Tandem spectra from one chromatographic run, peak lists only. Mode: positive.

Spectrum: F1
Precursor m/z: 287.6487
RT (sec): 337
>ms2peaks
111.091(5); 120.084(100); 126.084(18)
128.116(9); 141.089(71); 150.095(23)
154.061(4); 159.044(19); 170.140(6)
215.107(15); 222.124(10); 258.112(5)
264.145(7); 281.172(13)
//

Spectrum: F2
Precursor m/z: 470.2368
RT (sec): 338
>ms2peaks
133.085(3); 215.107(5); 232.133(3)
250.144(5); 333.040(5); 355.786(4)
438.266(5); 438.768(4); 449.191(15)
450.193(4); 459.250(3); 462.200(3)
468.233(5); 470.241(100)
//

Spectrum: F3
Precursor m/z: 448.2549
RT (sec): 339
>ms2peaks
122.063(10); 133.085(100); 144.077(55)
166.090(42); 177.112(32); 188.103(35)
210.116(15); 221.138(11); 232.130(11)
254.142(9); 272.155(9); 302.150(22)
439.251(20); 446.190(8)
//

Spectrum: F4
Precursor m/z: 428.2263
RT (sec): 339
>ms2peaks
102.066(34); 124.080(30); 133.086(90)
155.099(25); 177.112(31); 215.107(34)
232.133(46); 233.136(17); 250.144(93)
251.148(28); 407.182(33); 408.184(17)
424.208(100); 425.210(44)
//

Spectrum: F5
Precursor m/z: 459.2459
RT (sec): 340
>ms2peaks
133.086(100); 177.113(35); 188.069(23)
189.136(30); 249.099(24); 252.132(26)
274.140(27); 282.170(31); 327.048(26)
379.244(38); 392.251(32); 439.210(22)
457.221(65); 459.250(33)
//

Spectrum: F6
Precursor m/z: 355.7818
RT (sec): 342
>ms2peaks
100.111(100); 101.114(6); 114.090(11)
128.106(30); 142.086(9); 156.102(25)
185.165(7); 199.180(9); 213.160(6)
227.178(9); 244.213(6); 340.260(12)
354.277(9); 355.787(12)
//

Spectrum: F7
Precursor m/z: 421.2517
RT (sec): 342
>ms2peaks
149.059(5); 159.044(6); 176.056(5)
176.069(5); 215.107(24); 232.133(56)
233.117(12); 250.144(100); 251.147(8)
274.071(6); 372.144(5); 390.155(13)
407.181(37); 408.166(18)
//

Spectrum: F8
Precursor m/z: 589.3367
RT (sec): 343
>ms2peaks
131.069(11); 133.085(100); 155.070(10)
175.098(9); 177.112(35); 195.122(13)
199.096(10); 243.123(9); 287.148(14)
327.202(11); 569.231(11); 587.058(33)
587.245(14); 589.345(18)
//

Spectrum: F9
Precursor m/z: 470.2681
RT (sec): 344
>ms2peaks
99.042(11); 111.043(10); 122.063(11)
124.079(13); 133.085(100); 143.083(14)
144.077(52); 166.089(25); 177.114(40)
232.129(12); 254.142(13); 461.265(14)
461.687(11); 467.241(10)
//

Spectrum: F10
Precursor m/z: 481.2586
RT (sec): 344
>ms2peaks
133.085(64); 250.141(44); 263.151(26)
313.751(100); 314.251(60); 348.229(47)
353.225(27); 379.241(29); 384.828(28)
391.068(33); 440.729(27); 441.270(85)
441.775(49); 475.726(51)
//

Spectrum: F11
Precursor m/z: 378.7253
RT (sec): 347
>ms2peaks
95.059(2); 100.074(2); 115.086(2)
159.093(7); 188.071(8); 205.097(4)
220.142(8); 229.148(25); 233.162(4)
256.166(3); 285.690(35); 286.192(12)
300.203(3); 378.730(100)
//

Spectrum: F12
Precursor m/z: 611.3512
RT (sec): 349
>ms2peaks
113.059(6); 131.069(9); 133.085(100)
134.088(7); 155.069(7); 177.113(38)
195.122(10); 221.138(10); 239.148(6)
243.124(8); 283.175(9); 327.202(6)
331.175(9); 371.226(7)
//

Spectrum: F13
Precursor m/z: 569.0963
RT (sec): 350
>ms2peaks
131.049(32); 133.085(44); 147.114(25)
173.073(30); 174.077(29); 177.111(43)
201.104(30); 215.104(25); 232.132(34)
250.146(46); 261.067(62); 262.077(100)
503.202(24); 569.104(93)
//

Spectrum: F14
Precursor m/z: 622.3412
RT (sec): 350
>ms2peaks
133.085(100); 177.112(44); 239.150(16)
287.150(17); 305.154(24); 349.185(33)
393.211(17); 408.164(17); 425.193(22)
437.234(45); 481.265(31); 525.290(18)
618.332(28); 618.835(24)
//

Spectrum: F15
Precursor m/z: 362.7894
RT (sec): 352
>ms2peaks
100.111(100); 101.115(5); 114.091(5)
128.106(40); 156.102(35); 157.104(4)
199.180(17); 213.196(3); 227.177(11)
241.192(8); 244.213(7); 354.277(16)
355.280(4); 362.793(14)
//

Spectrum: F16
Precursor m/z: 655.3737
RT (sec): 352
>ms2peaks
131.069(6); 133.085(100); 134.089(6)
155.070(7); 175.097(7); 177.112(36)
195.123(7); 221.139(7); 239.149(8)
243.122(7); 283.175(6); 287.148(7)
327.202(6); 331.174(7)
//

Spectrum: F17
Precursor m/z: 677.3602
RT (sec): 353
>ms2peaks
111.043(2); 133.085(27); 177.112(6)
221.138(2); 239.149(2); 243.122(2)
287.148(2); 349.185(2); 666.374(3)
666.875(2); 674.355(5); 674.865(3)
675.388(2); 677.364(100)
//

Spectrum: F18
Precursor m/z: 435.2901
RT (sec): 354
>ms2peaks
129.102(9); 133.085(22); 143.117(70)
147.112(10); 171.113(64); 185.164(20)
213.160(21); 242.151(9); 257.161(13)
258.144(14); 270.181(23); 275.172(21)
388.255(23); 435.295(100)
//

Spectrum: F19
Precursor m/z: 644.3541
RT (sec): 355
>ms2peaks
133.084(68); 134.091(9); 177.112(29)
390.158(9); 393.206(10); 407.182(100)
408.184(59); 425.191(14); 437.237(10)
444.255(10); 481.264(18); 525.287(11)
640.348(14); 640.847(13)
//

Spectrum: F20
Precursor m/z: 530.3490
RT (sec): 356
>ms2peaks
131.069(10); 133.085(100); 144.076(73)
157.133(15); 166.090(54); 173.128(7)
177.112(51); 185.129(15); 188.103(25)
210.116(10); 221.138(13); 232.130(11)
285.119(18); 298.211(17)
//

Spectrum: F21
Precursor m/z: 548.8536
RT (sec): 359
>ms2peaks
133.085(66); 144.076(48); 147.111(9)
166.090(36); 177.113(22); 185.128(8)
188.103(28); 210.116(19); 221.139(9)
232.131(15); 254.143(9); 388.255(16)
545.284(8); 548.859(100)
//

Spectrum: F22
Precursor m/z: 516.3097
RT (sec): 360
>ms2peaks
102.068(14); 126.054(35); 131.069(11)
133.085(100); 144.066(42); 155.098(21)
177.112(51); 210.116(9); 224.165(12)
284.187(35); 302.196(67); 349.185(11)
437.236(18); 512.221(10)
//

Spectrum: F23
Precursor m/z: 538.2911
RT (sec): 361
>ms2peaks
102.066(23); 111.072(5); 124.080(28)
131.070(4); 133.085(100); 134.089(4)
146.094(11); 155.099(29); 177.112(51)
199.125(21); 221.139(28); 243.151(10)
265.164(8); 538.297(17)
//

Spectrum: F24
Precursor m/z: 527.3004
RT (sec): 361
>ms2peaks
133.085(100); 134.089(11); 144.076(15)
166.091(20); 177.113(37); 188.105(14)
210.115(10); 221.137(12); 349.188(13)
393.209(18); 481.260(18); 503.266(18)
508.585(10); 525.286(30)
//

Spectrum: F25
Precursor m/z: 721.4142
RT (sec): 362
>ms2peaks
113.059(5); 131.069(7); 133.085(100)
134.089(7); 155.070(6); 175.096(6)
177.112(41); 221.139(10); 239.149(7)
283.175(7); 287.149(5); 327.202(8)
331.176(5); 371.227(5)
//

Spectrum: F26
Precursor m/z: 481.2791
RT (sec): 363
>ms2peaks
131.070(5); 133.085(100); 134.089(7)
155.069(6); 177.112(34); 195.123(8)
221.138(12); 239.150(8); 283.175(7)
327.202(8); 371.228(5); 415.256(7)
459.279(7); 481.284(13)
//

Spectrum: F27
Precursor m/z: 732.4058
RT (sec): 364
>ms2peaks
131.069(9); 133.085(100); 134.089(9)
175.097(9); 177.112(34); 318.172(18)
331.177(9); 349.184(17); 375.202(7)
393.211(14); 437.235(13); 481.262(13)
525.290(13); 732.415(20)
//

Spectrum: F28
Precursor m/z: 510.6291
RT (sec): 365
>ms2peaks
111.043(6); 113.058(8); 131.070(7)
133.085(100); 134.088(6); 155.070(7)
175.097(5); 177.112(41); 195.123(6)
199.096(5); 221.138(9); 239.148(8)
283.177(6); 371.227(5)
//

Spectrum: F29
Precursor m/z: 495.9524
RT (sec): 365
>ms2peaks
133.085(100); 134.089(6); 155.099(5)
177.112(32); 195.123(7); 221.139(8)
239.149(7); 283.175(8); 327.201(9)
371.228(6); 415.253(6); 459.281(7)
492.338(6); 495.959(14)
//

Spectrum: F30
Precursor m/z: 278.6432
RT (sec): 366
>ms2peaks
98.984(8); 112.087(7); 157.066(9)
159.043(10); 192.093(35); 197.128(10)
202.180(21); 203.084(14); 204.089(8)
205.102(16); 220.088(100); 221.093(21)
232.133(10); 235.114(19)
//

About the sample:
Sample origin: Photorhabdus or Xenorhabdus
Instrument: impact
Preparation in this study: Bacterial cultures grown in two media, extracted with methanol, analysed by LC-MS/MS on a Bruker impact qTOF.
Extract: methanol
Method: Bruker impact qTOF LC-MS/MS
Material: bacterial culture extract
Study: PhotoXeno Thai screen
Tags: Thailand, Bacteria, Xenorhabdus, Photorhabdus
